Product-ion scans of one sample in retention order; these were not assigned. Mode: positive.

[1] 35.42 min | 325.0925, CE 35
162.930 (100), 212.024 (3), 268.128 (98), 269.256 (18), 307.071 (2)

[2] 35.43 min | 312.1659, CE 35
144.918 (3), 162.912 (6), 258.797 (2), 267.184 (2), 279.984 (2), 294.262 (23), 294.987 (100), 303.110 (2)

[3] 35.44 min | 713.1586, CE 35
300.994 (2), 303.034 (100), 327.209 (1), 345.154 (9), 370.288 (1), 419.302 (1), 447.242 (3), 465.030 (59), 515.107 (2), 533.189 (7), 550.419 (2), 551.198 (22), 668.220 (3), 694.536 (2), 695.488 (2)

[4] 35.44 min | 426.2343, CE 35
133.067 (5), 172.886 (15), 191.893 (3), 201.010 (7), 231.031 (9), 234.973 (8), 241.083 (6), 258.901 (7), 263.018 (6), 264.217 (6), 267.218 (9), 270.081 (28), 280.224 (5), 285.304 (8), 288.248 (32), 295.107 (15), 298.851 (9), 301.082 (5), 302.068 (4), 303.311 (38), 306.206 (28), 320.753 (19), 360.171 (18), 366.146 (5), 373.093 (15), 380.018 (6), 382.223 (18), 399.280 (13), 407.027 (26), 408.241 (100), 409.281 (4), 414.397 (13), 416.698 (26)

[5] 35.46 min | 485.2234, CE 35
154.971 (20), 184.956 (43), 309.274 (37), 320.921 (14), 323.073 (45), 335.401 (28), 338.920 (43), 353.282 (23), 403.402 (25), 411.396 (27), 422.466 (20), 447.817 (25), 454.865 (32), 467.331 (100), 476.834 (79)

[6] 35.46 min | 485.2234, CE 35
146.982 (16), 162.974 (9), 191.048 (6), 192.081 (5), 271.338 (7), 295.182 (7), 302.112 (8), 321.091 (7), 324.258 (7), 333.021 (6), 339.011 (8), 340.010 (13), 354.355 (10), 356.335 (18), 359.136 (5), 376.942 (41), 387.454 (8), 399.152 (8), 420.393 (10), 422.373 (5), 442.215 (10), 444.783 (10), 448.548 (10), 450.168 (7), 451.129 (5), 468.163 (100), 470.197 (13), 477.040 (11), 477.877 (5), 479.788 (6)

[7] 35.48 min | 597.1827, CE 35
273.097 (2), 303.134 (2), 338.979 (3), 405.831 (2), 406.835 (2), 417.200 (3), 421.308 (6), 423.297 (3), 429.234 (2), 434.804 (7), 435.470 (9), 436.441 (5), 441.086 (4), 447.515 (3), 448.857 (2), 453.338 (3), 459.105 (67), 467.203 (1), 476.091 (3), 477.051 (17), 478.050 (3), 483.150 (12), 485.473 (2), 507.412 (2), 509.221 (2), 513.293 (3), 523.192 (2), 525.247 (36), 531.567 (2), 536.634 (5), 543.129 (26), 561.160 (100), 562.173 (1), 570.920 (1), 578.534 (11), 579.260 (39)

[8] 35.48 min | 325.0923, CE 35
162.959 (89), 212.072 (3), 268.136 (100), 269.146 (17), 307.189 (3)

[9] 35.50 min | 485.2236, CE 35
144.960 (20), 147.021 (56), 150.937 (30), 182.119 (23), 250.943 (30), 287.121 (19), 302.925 (38), 305.151 (28), 308.853 (49), 320.903 (100), 333.298 (14), 334.277 (22), 338.874 (60), 353.430 (27), 439.771 (16), 449.223 (13), 467.365 (66), 477.058 (26), 477.887 (17)

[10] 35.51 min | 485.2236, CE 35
145.121 (10), 146.944 (30), 235.870 (12), 309.817 (14), 321.144 (18), 322.212 (23), 323.263 (11), 333.046 (8), 339.172 (28), 340.058 (25), 341.289 (11), 352.084 (18), 352.940 (9), 356.280 (31), 358.322 (8), 359.103 (11), 371.262 (47), 376.973 (80), 409.661 (11), 423.036 (18), 445.493 (14), 451.834 (11), 457.412 (6), 468.252 (100)

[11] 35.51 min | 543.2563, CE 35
160.931 (100), 162.011 (7), 276.159 (1), 367.214 (1), 381.165 (1), 489.104 (2), 507.089 (11), 508.123 (3), 524.459 (8), 525.251 (3), 533.867 (3)

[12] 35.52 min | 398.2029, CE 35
117.125 (1), 126.963 (1), 130.955 (10), 131.954 (1), 135.039 (45), 161.071 (3), 162.921 (32), 164.008 (5), 193.125 (5), 201.086 (5), 201.965 (1), 205.105 (2), 213.095 (10), 219.125 (7), 220.102 (4), 231.091 (24), 237.102 (55), 238.188 (6), 243.155 (7), 294.955 (4), 295.967 (5), 329.237 (2), 332.252 (1), 346.962 (47), 355.079 (9), 364.372 (24), 365.115 (100), 366.223 (8), 381.258 (4), 382.260 (6), 382.964 (21)

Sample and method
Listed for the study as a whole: Petroselinum crispum, blank sample
Mass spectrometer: LTQ-FT (Thermo Fisher Scientific)
Sample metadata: tissue: shoot; treatment: cultivation shelf grown, 34S labeled; organism: Petroselinum crispum
Title: LC-MS analysis of parsley
Repository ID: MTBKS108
